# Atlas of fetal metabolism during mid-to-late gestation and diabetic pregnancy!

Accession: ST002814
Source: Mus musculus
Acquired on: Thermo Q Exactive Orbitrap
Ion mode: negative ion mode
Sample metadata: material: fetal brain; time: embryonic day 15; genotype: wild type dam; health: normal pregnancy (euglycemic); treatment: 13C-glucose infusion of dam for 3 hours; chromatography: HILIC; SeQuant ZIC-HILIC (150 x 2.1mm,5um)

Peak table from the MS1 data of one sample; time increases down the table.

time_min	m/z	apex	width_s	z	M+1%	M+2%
7.88	294.101	1.0e5	15	-	-	-
7.88	169.030	9.8e4	27	-	-	-
7.88	479.173	8.8e4	15	-	-	-
7.88	242.079	7.4e4	21	-	-	-
7.88	512.176	7.2e4	15	-	-	-
7.88	107.044	6.7e4	21	-	-	-
7.88	204.050	6.5e4	21	-	-	-
7.88	244.006	6.4e4	21	-	-	-
7.88	337.127	6.3e4	21	-	-	-
7.88	296.108	6.2e4	15	-	-	-
7.88	167.034	6.1e4	18	-	-	-
7.88	244.109	5.9e4	15	-	-	-
7.88	349.119	5.6e4	21	-	-	-
7.88	72.008	5.4e4	27	-	-	-
7.88	423.028	5.2e4	24	-	-	-
7.88	214.130	5.0e4	15	-	-	-
7.88	544.165	5.0e4	12	-	-	-
7.88	363.107	4.6e4	18	-	-	-
7.88	244.033	4.3e4	18	-	-	-
7.88	727.230	4.2e4	12	-	-	-
7.88	514.182	4.1e4	12	-	-	-
7.88	304.114	3.5e4	18	-	-	-
7.88	243.074	3.4e4	18	-	-	-
7.88	301.114	3.4e4	12	-	-	-
7.88	157.086	2.6e4	90	-	-	-
7.93	148.045	2.3e5	21	-	-	-
7.93	661.235	1.8e5	15	1	52	38
7.93	98.972	1.7e5	21	-	-	-
7.93	548.189	1.7e5	15	-	-	-
7.93	146.037	1.7e5	27	-	-	-
7.93	226.047	1.3e5	21	-	-	-
7.93	96.944	1.3e5	12	-	-	-
7.93	96.972	1.2e5	15	-	-	-
7.93	148.005	1.2e5	18	-	-	-
7.93	183.029	1.1e5	136	-	-	-
7.93	294.050	1.1e5	15	-	-	-
7.93	695.241	9.9e4	15	1	56	54
7.93	147.002	9.7e4	18	-	-	-
7.93	182.954	8.7e4	39	-	-	-
7.93	844.300	7.8e4	15	-	-	-
7.93	477.166	7.8e4	18	-	-	-
7.93	149.033	7.4e4	18	-	-	-
7.93	250.092	7.0e4	21	-	-	-
7.93	351.093	6.9e4	30	-	-	-
7.93	96.981	6.1e4	21	-	-	-
7.93	138.979	6.1e4	15	-	-	-
7.93	209.068	5.5e4	15	-	-	-
7.93	266.040	5.5e4	24	-	-	-
7.93	147.072	5.5e4	18	-	-	-
7.93	480.176	5.2e4	15	-	-	-
7.93	843.297	5.1e4	15	-	-	-
7.93	842.294	5.0e4	15	-	-	-
7.93	218.034	4.6e4	12	-	-	-
7.93	267.073	3.7e4	22	-	-	-
7.93	449.105	3.3e4	21	-	-	-
7.93	93.016	2.4e4	65	-	-	-
7.99	96.978	1.9e5	21	-	-	-
7.99	132.069	1.3e5	15	-	-	-
7.99	343.090	1.1e5	18	-	-	-
7.99	182.988	9.9e4	101	-	-	-
7.99	148.056	7.9e4	21	-	-	-
7.99	238.107	3.9e4	58	-	-	-
7.99	308.061	3.8e4	24	-	-	-
7.99	177.039	3.3e4	30	-	-	-
7.99	96.955	2.9e4	27	-	-	-
7.99	134.076	2.8e4	16	-	-	-
8.04	343.126	2.5e5	22	-	-	-
8.04	132.011	1.4e5	19	-	-	-
8.04	174.024	1.3e5	15	-	-	-
8.04	132.034	1.1e5	15	-	-	-
8.04	382.099	5.7e4	16	-	-	-
8.04	357.153	5.6e4	13	-	-	-
8.04	272.053	5.5e4	16	-	-	-
8.04	213.015	3.6e4	22	-	-	-
8.04	134.052	3.4e4	13	-	-	-
8.09	334.124	2.5e5	22	-	-	-
8.09	131.081	2.3e5	18	-	-	-
8.09	357.105	1.7e5	18	-	-	-
8.09	142.049	1.3e5	28	-	-	-
8.09	217.082	5.9e4	42	-	-	-
8.09	182.042	4.7e4	18	-	-	-
8.09	303.071	4.0e4	15	-	-	-
8.09	144.011	2.8e4	18	-	-	-
8.14	349.087	2.6e5	15	1	15	-
8.14	166.028	2.0e5	18	-	-	-
8.14	131.988	1.7e5	12	-	-	-
8.14	174.007	1.6e5	27	-	-	-
8.14	131.033	1.1e5	25	-	-	-
8.14	304.078	7.5e4	24	-	-	-
8.14	247.038	6.0e4	21	-	-	-
8.14	96.994	5.0e4	18	-	-	-
8.14	301.064	4.8e4	12	-	-	-
8.14	133.026	4.4e4	21	-	-	-
8.14	133.026	4.4e4	15	-	-	-
8.14	392.095	4.0e4	28	-	-	-
8.14	132.008	4.0e4	12	-	-	-
8.14	401.014	3.4e4	12	-	-	-
8.14	385.127	2.5e4	12	-	-	-
8.19	159.028	2.4e5	22	-	-	-
8.19	132.070	1.0e5	12	-	-	-
8.19	154.011	9.8e4	18	-	-	-
8.19	397.128	9.4e4	25	-	-	-
8.19	306.050	8.3e4	15	-	-	-
8.19	196.021	7.6e4	18	-	-	-
8.19	283.097	7.1e4	28	-	-	-
8.19	329.059	6.8e4	12	-	-	-
8.19	190.949	6.3e4	28	-	-	-
8.19	287.049	5.9e4	12	-	-	-
8.19	374.085	5.8e4	18	-	-	-
8.19	116.045	5.1e4	15	-	-	-
8.19	236.076	4.9e4	18	-	-	-
8.19	146.981	4.9e4	22	-	-	-
8.19	296.081	4.0e4	21	-	-	-
8.19	337.077	3.7e4	12	-	-	-
8.19	243.098	3.6e4	18	-	-	-
8.19	324.056	3.2e4	18	-	-	-
8.19	326.109	3.0e4	12	-	-	-
8.19	94.990	3.0e4	75	-	-	-
8.19	94.955	2.8e4	47	-	-	-
8.19	166.043	2.1e4	15	-	-	-
8.19	155.014	2.1e4	18	-	-	-
8.24	304.043	2.0e5	15	-	-	-
8.24	162.039	1.2e5	28	-	-	-
8.24	558.062	1.2e5	19	-	-	-
8.24	305.047	8.1e4	12	-	-	-
8.24	347.057	8.0e4	15	-	-	-
8.24	354.071	7.8e4	15	-	-	-
8.24	307.053	6.7e4	12	-	-	-
8.24	260.023	4.4e4	25	-	-	-
8.24	304.060	3.8e4	15	-	-	-
8.24	208.045	3.7e4	25	-	-	-
8.24	670.164	3.1e4	12	-	-	-
8.24	165.032	2.7e4	12	-	-	-
8.29	280.103	2.3e5	19	1	12	-
8.29	274.104	1.7e5	19	1	22	-
8.29	343.019	1.3e5	15	-	-	-
8.29	337.040	8.5e4	19	-	-	-
8.29	349.063	8.4e4	15	-	-	-
8.29	162.022	8.1e4	22	-	-	-
8.29	206.012	7.8e4	22	-	-	-
8.29	83.012	6.9e4	28	-	-	-
8.29	192.987	6.5e4	15	-	-	-
8.29	348.060	5.7e4	15	-	-	-
8.29	248.983	5.5e4	15	-	-	-
8.29	549.098	5.1e4	15	-	-	-
8.29	194.011	3.9e4	19	-	-	-
8.29	391.031	3.2e4	13	-	-	-
8.29	144.029	3.2e4	31	-	-	-
8.34	366.042	2.2e5	16	-	-	-
8.34	224.022	1.8e5	22	-	-	-
8.34	99.007	1.3e5	50	-	-	-
8.34	427.052	1.3e5	16	-	-	-
8.34	409.042	1.2e5	19	-	-	-
8.34	229.011	1.2e5	19	-	-	-
8.34	203.066	1.1e5	19	-	-	-
8.34	229.082	9.4e4	22	-	-	-
8.34	191.089	7.6e4	22	-	-	-
8.34	390.980	7.4e4	22	-	-	-
8.34	225.026	6.9e4	19	-	-	-
8.34	341.108	6.0e4	34	-	-	-
8.34	147.076	5.8e4	34	-	-	-
8.34	355.051	5.6e4	22	-	-	-
8.34	191.047	5.4e4	44	-	-	-
8.34	226.029	5.2e4	19	-	-	-
8.34	382.994	4.7e4	22	-	-	-
8.34	372.970	4.2e4	22	-	-	-
8.34	364.984	3.5e4	19	-	-	-
8.34	408.045	3.3e4	13	-	-	-
8.34	129.057	3.2e4	31	-	-	-
8.34	129.034	3.1e4	31	-	-	-
8.34	128.979	3.0e4	31	-	-	-
8.34	95.004	2.4e4	62	-	-	-
8.34	182.980	2.2e4	16	-	-	-
8.40	302.995	1.6e5	22	-	-	-
8.40	313.003	7.8e4	25	-	-	-
8.40	160.024	6.9e4	38	-	-	-
8.40	495.040	6.6e4	13	-	-	-
8.40	393.093	6.6e4	19	-	-	-
8.40	362.031	6.1e4	19	-	-	-
8.40	151.991	4.6e4	22	-	-	-
8.40	294.993	4.5e4	34	-	-	-
8.40	190.989	4.4e4	74	-	-	-
8.40	248.040	3.7e4	28	-	-	-
8.40	425.037	3.6e4	13	-	-	-
8.40	417.051	3.4e4	13	-	-	-
8.40	789.137	3.0e4	16	-	-	-
8.40	209.110	2.7e4	19	-	-	-
8.40	213.000	1.7e4	16	-	-	-
8.45	232.009	2.2e5	16	-	-	-
8.45	171.040	1.9e5	19	-	-	-
8.45	515.053	1.5e5	16	-	-	-
8.45	120.979	1.2e5	16	-	-	-
8.45	817.108	1.2e5	13	-	-	-
8.45	533.064	1.2e5	13	-	-	-
8.45	628.054	1.1e5	16	-	-	-
8.45	130.061	1.0e5	19	-	-	-
8.45	326.037	7.3e4	19	-	-	-
8.45	279.035	6.6e4	22	-	-	-
8.45	172.957	5.9e4	56	-	-	-
8.45	144.005	5.0e4	40	-	-	-
